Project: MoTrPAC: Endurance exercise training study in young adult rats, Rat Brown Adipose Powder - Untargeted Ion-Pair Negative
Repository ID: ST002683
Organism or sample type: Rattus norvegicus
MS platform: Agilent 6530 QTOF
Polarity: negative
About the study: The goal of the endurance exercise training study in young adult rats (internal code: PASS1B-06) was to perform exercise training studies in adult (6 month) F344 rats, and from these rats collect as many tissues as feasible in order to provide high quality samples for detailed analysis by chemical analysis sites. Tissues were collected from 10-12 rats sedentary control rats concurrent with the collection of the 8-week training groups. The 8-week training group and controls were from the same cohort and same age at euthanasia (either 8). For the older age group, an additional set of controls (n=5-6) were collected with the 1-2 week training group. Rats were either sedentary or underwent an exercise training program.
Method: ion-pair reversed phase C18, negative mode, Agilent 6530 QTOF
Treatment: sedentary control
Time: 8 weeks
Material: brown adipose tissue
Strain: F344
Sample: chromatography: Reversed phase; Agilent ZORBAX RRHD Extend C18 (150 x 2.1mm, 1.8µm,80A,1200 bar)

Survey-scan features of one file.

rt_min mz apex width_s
7.55 625.160 2.3e3 7
7.56 313.990 7.8e3 11
7.56 169.013 4.5e3 14
7.56 432.113 3.9e3 7
7.56 320.093 3.0e3 5
7.56 382.945 2.7e3 10
7.56 412.962 2.5e3 6
7.56 160.963 2.3e3 10
7.58 497.001 6.0e3 6
7.58 490.988 6.0e3 12
7.58 393.017 5.5e3 5
7.58 236.949 4.2e3 5
7.58 254.966 3.7e3 8
7.58 654.990 2.3e3 15
7.58 484.966 2.3e3 8
7.60 415.002 6.0e3 7
7.60 572.989 4.2e3 12
7.60 368.932 2.8e3 5
7.60 392.142 2.5e3 14
7.60 394.962 2.5e3 32
7.60 395.992 2.2e3 13
7.61 236.972 9.1e3 35
7.61 456.996 5.9e3 13
7.61 598.958 4.3e3 15
7.61 277.182 3.1e3 28
7.61 286.973 2.7e3 9
7.61 382.983 2.6e3 7
7.61 574.967 2.5e3 10
7.61 566.974 2.4e3 14
7.61 368.154 2.4e3 30
7.63 143.992 1.1e4 18
7.63 132.925 1.0e4 31
7.63 100.935 5.8e3 27
7.63 276.942 5.1e3 21
7.63 434.953 3.9e3 33
7.63 318.977 3.6e3 35
7.63 472.147 3.3e3 16
7.63 292.990 2.8e3 5
7.63 343.032 2.7e3 22
7.63 520.986 2.6e3 9
7.63 199.023 2.5e3 6
7.65 374.993 7.8e3 34
7.65 440.965 5.7e3 12
7.65 131.946 4.0e3 26
7.65 556.971 3.9e3 31
7.65 545.015 3.5e3 15
7.65 116.973 2.4e3 10
7.65 450.974 2.4e3 10
7.65 481.988 2.4e3 16
7.66 580.987 5.6e3 14
7.66 358.950 5.3e3 17
7.66 511.018 3.5e3 14
7.66 261.030 2.9e3 12
7.66 345.015 2.8e3 9
7.66 425.035 2.5e3 11
7.66 680.962 2.4e3 12
7.66 638.971 2.3e3 15
7.66 443.942 2.2e3 13
7.66 510.942 2.2e3 13
7.66 436.952 2.1e3 12
7.68 282.959 4.4e3 19
7.68 378.188 4.2e3 12
7.68 390.144 4.2e3 20
7.68 383.985 4.1e3 18
7.68 540.975 3.5e3 17
7.68 546.989 3.2e3 15
7.68 401.957 2.6e3 16
7.68 564.982 2.2e3 9
7.68 640.950 2.2e3 10
7.68 710.995 2.1e3 6
7.70 498.984 9.0e3 15
7.70 454.174 5.4e3 13
7.70 469.028 5.3e3 14
7.70 176.989 5.0e3 14
7.70 400.981 4.7e3 33
7.70 334.980 3.5e3 14
7.70 258.992 3.5e3 15
7.70 622.973 3.3e3 30
7.70 117.929 3.0e3 14
7.70 300.010 3.0e3 14
7.70 457.149 2.8e3 12
7.70 188.019 2.7e3 11
7.70 310.203 2.6e3 17
7.70 364.963 2.5e3 13
7.70 438.983 2.5e3 6
7.70 319.955 2.4e3 21
7.70 620.999 2.3e3 7
7.70 554.148 2.2e3 10
7.70 179.965 2.2e3 15
7.71 480.987 9.1e3 12
7.71 587.003 6.5e3 13
7.71 416.982 5.8e3 14
7.71 99.927 5.4e3 17
7.71 347.013 5.2e3 14
7.71 306.051 5.1e3 6
7.71 482.987 4.7e3 15
7.71 223.021 4.7e3 15
7.71 382.990 4.0e3 9
7.71 215.186 3.8e3 16
7.71 185.044 3.6e3 14
